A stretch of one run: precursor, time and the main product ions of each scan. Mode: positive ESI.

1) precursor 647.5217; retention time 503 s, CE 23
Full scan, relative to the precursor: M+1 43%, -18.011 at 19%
{647.5207 (100.0)}

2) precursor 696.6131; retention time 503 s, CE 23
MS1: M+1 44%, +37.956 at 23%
{89.0514 (37.5), 93.0740 (38.3), 100.1121 (100.0), 144.1256 (48.5), 197.2064 (44.0), 267.2156 (41.0), 349.7622 (37.8), 354.3026 (42.3), 651.8384 (41.7)}

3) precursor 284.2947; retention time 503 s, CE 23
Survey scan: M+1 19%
{284.2945 (100.0)}

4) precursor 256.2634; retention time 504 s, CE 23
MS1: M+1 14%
{256.2631 (100.0)}

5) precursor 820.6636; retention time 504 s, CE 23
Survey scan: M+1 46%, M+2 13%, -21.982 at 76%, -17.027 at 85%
{184.0733 (12.6), 185.0773 (1.0), 733.4742 (1.4), 761.5505 (0.9), 820.6628 (100.0)}

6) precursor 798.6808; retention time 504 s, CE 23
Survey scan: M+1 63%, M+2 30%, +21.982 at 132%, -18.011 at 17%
{184.0733 (100.0), 207.9981 (10.7), 264.2682 (10.1), 278.2839 (5.5), 600.6082 (3.7), 618.6174 (12.2), 657.5796 (4.5), 739.5114 (5.3), 780.6697 (7.8)}

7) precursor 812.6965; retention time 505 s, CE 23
{184.0731 (100.0), 207.9979 (3.6), 632.6330 (4.0), 671.5963 (6.5)}

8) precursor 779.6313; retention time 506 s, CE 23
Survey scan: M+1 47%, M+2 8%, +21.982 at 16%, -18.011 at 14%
{184.0733 (100.0), 779.6312 (24.2)}

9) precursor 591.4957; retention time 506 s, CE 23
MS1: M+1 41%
{202.0895 (0.7), 591.4962 (100.0)}

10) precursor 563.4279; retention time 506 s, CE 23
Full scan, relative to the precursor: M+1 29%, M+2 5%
{397.3326 (0.5), 563.4272 (100.0)}

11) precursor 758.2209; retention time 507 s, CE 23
{149.0449 (6.3), 167.0562 (3.7), 184.0733 (100.0), 221.0845 (9.2), 225.0432 (5.2), 239.0950 (9.8), 281.0508 (23.2), 299.0616 (40.7), 341.0178 (5.8), 355.0695 (20.0), 359.0282 (14.7), 415.0365 (23.1), 429.0883 (26.0), 503.1074 (25.5), 617.5886 (5.4)}

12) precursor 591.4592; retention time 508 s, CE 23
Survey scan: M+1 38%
{66.9345 (0.5), 357.6646 (0.6), 383.8743 (0.6), 591.4515 (100.0)}

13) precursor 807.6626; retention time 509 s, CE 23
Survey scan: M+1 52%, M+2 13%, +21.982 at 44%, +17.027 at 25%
{184.0732 (100.0), 807.6635 (26.1)}

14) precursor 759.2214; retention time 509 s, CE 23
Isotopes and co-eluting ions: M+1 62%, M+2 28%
{149.0450 (7.8), 167.0553 (4.3), 184.0733 (100.0), 185.0773 (4.2), 221.0843 (8.4), 222.0854 (4.1), 225.0429 (4.9), 239.0950 (9.1), 240.0970 (3.5), 281.0510 (20.6), 282.0515 (10.9), 295.1038 (3.9), 299.0615 (46.0), 300.0621 (26.3), 341.0172 (6.6), 342.0186 (4.2), 355.0698 (16.6), 356.0703 (15.3), 359.0287 (13.8), 360.0292 (10.8), 415.0366 (13.4), 416.0367 (14.9), 429.0886 (22.6), 430.0892 (26.6), 503.1077 (13.0), 504.1080 (29.0), 759.2204 (5.3)}

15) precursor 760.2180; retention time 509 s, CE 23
{184.0733 (100.0), 281.0510 (4.7), 299.0618 (8.3), 300.0623 (3.3), 301.0588 (4.7), 355.0701 (3.7), 357.0680 (3.2), 417.0343 (3.8), 429.0887 (3.9), 431.0867 (4.9), 505.1062 (6.4)}

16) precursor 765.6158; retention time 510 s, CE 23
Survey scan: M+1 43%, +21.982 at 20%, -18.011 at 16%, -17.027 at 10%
{102.1277 (7.4), 184.0732 (100.0), 765.6161 (25.6)}

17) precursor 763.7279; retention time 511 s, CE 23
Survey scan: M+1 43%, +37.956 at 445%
{102.1276 (22.2), 184.0732 (100.0), 185.0770 (9.4), 578.5227 (3.7), 607.3880 (3.3), 640.5985 (4.8), 663.4519 (6.0)}

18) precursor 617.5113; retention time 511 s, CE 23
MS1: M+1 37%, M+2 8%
{617.5105 (100.0)}

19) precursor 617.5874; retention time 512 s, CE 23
{617.5104 (100.0)}

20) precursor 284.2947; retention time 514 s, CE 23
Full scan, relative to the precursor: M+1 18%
{284.2945 (100.0)}

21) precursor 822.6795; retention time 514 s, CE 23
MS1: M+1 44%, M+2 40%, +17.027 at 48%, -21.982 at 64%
{184.0733 (31.6), 185.0774 (3.1), 639.5284 (1.0), 640.6011 (1.5), 735.4830 (1.1), 763.5811 (1.2), 764.5926 (6.7), 822.6783 (100.0)}

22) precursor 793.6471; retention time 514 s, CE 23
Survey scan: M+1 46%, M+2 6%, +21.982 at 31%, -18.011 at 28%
{184.0733 (100.0), 494.3923 (3.1), 652.6267 (4.0), 793.6526 (22.4)}

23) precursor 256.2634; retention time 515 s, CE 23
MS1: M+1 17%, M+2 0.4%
{256.2632 (100.0)}

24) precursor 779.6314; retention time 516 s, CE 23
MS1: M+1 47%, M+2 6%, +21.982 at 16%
{184.0733 (100.0), 779.6305 (28.2)}

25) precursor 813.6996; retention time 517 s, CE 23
{184.0732 (100.0), 813.6892 (3.1)}

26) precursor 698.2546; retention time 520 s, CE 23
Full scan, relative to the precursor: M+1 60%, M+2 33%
{102.1276 (27.8), 149.0450 (20.9), 167.0558 (14.8), 221.0849 (63.4), 225.0433 (15.2), 228.9637 (20.5), 239.0952 (45.0), 281.0526 (15.3), 295.1032 (100.0), 299.0619 (21.0), 313.1141 (22.0), 369.1213 (62.6), 464.7509 (13.5), 473.8305 (13.3)}

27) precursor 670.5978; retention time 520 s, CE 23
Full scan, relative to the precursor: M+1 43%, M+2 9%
{81.8747 (14.9), 102.1275 (37.6), 228.9684 (28.0), 273.7359 (15.5), 544.6658 (16.3), 651.4245 (18.5), 670.6069 (100.0)}

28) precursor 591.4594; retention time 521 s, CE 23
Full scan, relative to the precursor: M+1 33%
{228.9649 (0.6), 591.4586 (100.0)}

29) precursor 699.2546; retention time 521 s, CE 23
{101.8987 (27.1), 102.1279 (100.0), 178.1645 (25.5), 202.0893 (46.6), 221.0851 (31.8), 230.9018 (27.7), 295.1023 (25.6), 369.1238 (29.2), 370.1243 (25.0), 601.5153 (29.4), 613.2118 (30.5)}

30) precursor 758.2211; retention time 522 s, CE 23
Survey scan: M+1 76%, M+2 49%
{149.0453 (4.5), 184.0734 (100.0), 221.0845 (10.0), 225.0432 (5.1), 239.0956 (8.4), 281.0510 (17.2), 295.1023 (3.1), 299.0619 (46.8), 341.0190 (8.3), 355.0701 (21.1), 359.0286 (16.9), 367.3216 (4.2), 381.3374 (7.8), 415.0374 (24.8), 429.0891 (30.6), 503.1075 (28.9)}

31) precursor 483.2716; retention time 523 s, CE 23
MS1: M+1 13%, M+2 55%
{53.0475 (42.5), 144.0042 (42.8), 228.9665 (100.0), 360.9566 (48.4), 392.4006 (41.8), 399.1776 (57.0), 447.9536 (46.5), 467.3574 (85.8)}

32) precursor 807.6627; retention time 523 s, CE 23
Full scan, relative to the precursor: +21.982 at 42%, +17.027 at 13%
{86.0968 (3.6), 131.8914 (3.0), 184.0732 (100.0), 185.0773 (10.5), 202.0895 (5.9), 227.1277 (28.5), 228.9637 (5.1), 491.3721 (10.6), 507.3660 (5.0), 509.3828 (58.2), 603.5339 (22.8), 625.5174 (8.5), 648.6526 (3.0), 749.4999 (14.7), 765.5767 (5.2), 773.6273 (26.2)}

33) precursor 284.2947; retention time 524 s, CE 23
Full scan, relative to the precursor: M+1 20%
{284.2944 (100.0)}

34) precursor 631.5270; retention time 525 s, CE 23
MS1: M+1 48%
{631.5265 (100.0)}

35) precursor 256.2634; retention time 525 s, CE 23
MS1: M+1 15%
{256.2632 (100.0)}

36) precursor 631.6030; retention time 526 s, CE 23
{89.0598 (100.0), 282.2794 (96.8)}

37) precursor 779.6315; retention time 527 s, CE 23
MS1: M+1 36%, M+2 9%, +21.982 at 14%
{184.0732 (100.0), 655.6180 (3.8), 779.6276 (25.7)}

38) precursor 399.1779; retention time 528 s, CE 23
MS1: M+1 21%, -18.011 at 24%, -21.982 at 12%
{57.0699 (0.9), 81.0699 (0.9), 116.1069 (1.4), 127.1118 (0.9), 134.1175 (1.2), 155.1438 (0.5), 380.3518 (0.6), 399.1776 (100.0)}

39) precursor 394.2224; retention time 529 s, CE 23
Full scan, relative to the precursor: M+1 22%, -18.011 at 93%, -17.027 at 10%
{95.0294 (76.2), 228.9603 (100.0), 237.1404 (74.3), 291.2287 (73.3), 337.8409 (80.8)}

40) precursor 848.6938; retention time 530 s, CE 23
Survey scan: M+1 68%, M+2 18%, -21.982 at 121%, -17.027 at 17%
{184.0735 (5.8), 185.0769 (0.5), 202.0776 (2.1), 228.9639 (0.7), 790.6088 (1.4), 848.6940 (100.0)}

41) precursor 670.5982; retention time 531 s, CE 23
{202.0777 (100.0)}

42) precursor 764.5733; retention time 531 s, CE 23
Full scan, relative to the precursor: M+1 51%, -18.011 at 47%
{102.1278 (14.3), 184.0734 (100.0), 202.0777 (3.9), 664.4579 (3.5)}

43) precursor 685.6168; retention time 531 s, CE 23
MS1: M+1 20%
{73.0464 (4.9), 134.0684 (3.8), 202.0779 (26.2), 217.9450 (3.7), 221.0848 (13.2), 222.0851 (4.1), 225.0432 (7.5), 239.0952 (10.7), 240.0970 (4.1), 295.1040 (5.8), 299.0614 (4.8), 332.1203 (3.7), 341.0173 (8.2), 342.0179 (7.1), 355.0699 (32.3), 356.0712 (36.9), 357.0689 (17.8), 359.0288 (28.3), 360.0296 (18.9), 361.0245 (7.2), 373.0797 (3.9), 429.0883 (60.6), 430.0894 (100.0), 431.0867 (36.8), 479.3385 (3.7), 490.0528 (5.5), 565.4502 (4.1), 643.5881 (6.9)}

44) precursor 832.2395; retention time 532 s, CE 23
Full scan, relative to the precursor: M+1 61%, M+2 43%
{149.0450 (5.9), 184.0735 (67.6), 185.0771 (13.6), 186.0776 (6.3), 202.0779 (8.0), 221.0846 (15.2), 225.0437 (6.4), 239.0951 (12.1), 281.0511 (13.7), 295.1041 (4.0), 299.0621 (29.4), 341.0182 (5.5), 355.0703 (100.0), 359.0296 (8.9), 415.0372 (13.9), 429.0890 (16.4), 489.0565 (4.4), 503.1074 (9.0)}

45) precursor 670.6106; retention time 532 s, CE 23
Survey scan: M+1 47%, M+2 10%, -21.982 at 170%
{670.6101 (100.0)}

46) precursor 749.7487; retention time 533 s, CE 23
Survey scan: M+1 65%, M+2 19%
{88.1123 (17.8), 184.0734 (100.0), 185.0769 (10.6), 286.1035 (5.6), 288.9274 (4.4), 387.7587 (4.9), 414.8270 (4.2), 502.0596 (5.3), 543.6022 (4.7), 563.4484 (5.2), 681.7415 (5.0), 703.4781 (7.7), 710.3328 (4.6)}

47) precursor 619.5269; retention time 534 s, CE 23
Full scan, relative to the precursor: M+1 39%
{619.5283 (100.0)}

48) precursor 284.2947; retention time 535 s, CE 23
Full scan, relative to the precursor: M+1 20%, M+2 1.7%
{284.2946 (100.0)}

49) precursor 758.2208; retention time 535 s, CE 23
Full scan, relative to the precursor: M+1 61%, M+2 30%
{102.1277 (3.3), 149.0450 (10.1), 184.0732 (100.0), 202.0896 (4.9), 221.0852 (9.4), 225.0433 (6.1), 228.9643 (6.3), 239.0950 (10.4), 281.0506 (28.2), 295.1031 (7.0), 299.0617 (60.8), 341.0190 (10.1), 355.0696 (32.4), 359.0283 (21.1), 415.0362 (30.9), 429.0885 (41.9), 503.1074 (36.2), 696.6105 (3.6), 758.2196 (6.2)}

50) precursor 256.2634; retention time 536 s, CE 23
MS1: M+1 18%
{256.2630 (100.0)}

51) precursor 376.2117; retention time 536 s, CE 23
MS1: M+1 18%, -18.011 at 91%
{73.9693 (51.3), 76.9188 (62.4), 78.0311 (55.6), 144.9088 (56.8), 145.9158 (69.6), 206.9659 (53.4), 228.9655 (98.2), 253.3192 (58.3), 295.7199 (58.4), 376.2144 (100.0)}

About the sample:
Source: Homo sapiens
Mass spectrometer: Thermo Orbitrap Exploris 240
Preparation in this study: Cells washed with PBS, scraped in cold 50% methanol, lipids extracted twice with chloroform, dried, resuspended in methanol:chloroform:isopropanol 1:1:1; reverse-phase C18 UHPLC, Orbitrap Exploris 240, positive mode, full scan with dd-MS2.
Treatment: mock infection
Material: cultured fibroblast cells
Time: 72 hours post infection
Strain: HFF-hTERT fibroblasts
Data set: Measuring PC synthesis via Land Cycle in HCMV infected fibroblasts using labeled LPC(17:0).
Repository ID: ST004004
